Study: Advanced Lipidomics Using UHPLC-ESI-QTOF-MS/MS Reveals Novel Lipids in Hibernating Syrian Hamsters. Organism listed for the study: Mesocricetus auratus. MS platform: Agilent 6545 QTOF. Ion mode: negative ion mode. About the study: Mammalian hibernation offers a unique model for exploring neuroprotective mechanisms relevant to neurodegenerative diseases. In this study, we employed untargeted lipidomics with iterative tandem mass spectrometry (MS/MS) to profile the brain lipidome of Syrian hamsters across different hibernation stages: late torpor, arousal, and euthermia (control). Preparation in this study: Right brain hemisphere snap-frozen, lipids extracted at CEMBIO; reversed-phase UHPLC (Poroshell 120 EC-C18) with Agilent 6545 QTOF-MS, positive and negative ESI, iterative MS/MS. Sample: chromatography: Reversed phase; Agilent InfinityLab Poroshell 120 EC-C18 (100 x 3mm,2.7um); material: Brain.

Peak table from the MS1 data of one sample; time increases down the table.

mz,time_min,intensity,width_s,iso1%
446.9643,17.24,5.8e2,27,-
776.9631,17.24,5.6e2,112,-
475.1736,17.24,5.4e2,24,-
465.3057,17.24,4.5e2,74,-
815.9874,17.24,4.4e2,32,-
472.0024,17.26,7.3e2,41,-
240.9684,17.26,7.2e2,57,-
282.9518,17.26,5.5e2,41,-
773.0062,17.26,5.2e2,37,-
568.9755,17.28,1.3e3,299,-
732.9823,17.28,8.5e2,310,-
955.9700,17.28,6.5e2,122,40
84.0280,17.28,5.1e2,41,-
552.0327,17.28,4.4e2,16,-
359.1872,17.30,6.4e2,17,-
119.9462,17.32,5.3e2,75,-
110.9757,17.32,4.5e2,10,-
213.1854,17.35,6.2e2,66,-
143.9910,17.37,2.7e3,300,-
322.9664,17.37,9.8e2,116,-
294.1803,17.37,5.7e2,39,-
718.9854,17.37,4.5e2,18,-
455.0271,17.39,4.7e2,5,-
788.9641,17.39,4.6e2,102,-
451.4510,17.39,4.5e2,29,-
429.0136,17.40,2.9e3,333,-
594.0224,17.40,1.3e3,293,-
690.9981,17.40,8.7e2,317,-
157.1227,17.40,6.3e2,51,-
388.9971,17.42,5.3e2,54,-
389.2904,17.42,4.9e2,70,-
676.9951,17.42,4.8e2,33,-
242.1760,17.44,5.7e2,20,-
341.1984,17.46,6.6e2,41,-
771.0167,17.47,9.8e2,320,-
844.9492,17.47,7.8e2,72,-
93.0455,17.47,5.4e2,60,-
778.5892,17.47,4.8e2,78,-
237.0804,17.47,4.7e2,57,-
475.1735,17.47,4.6e2,28,-
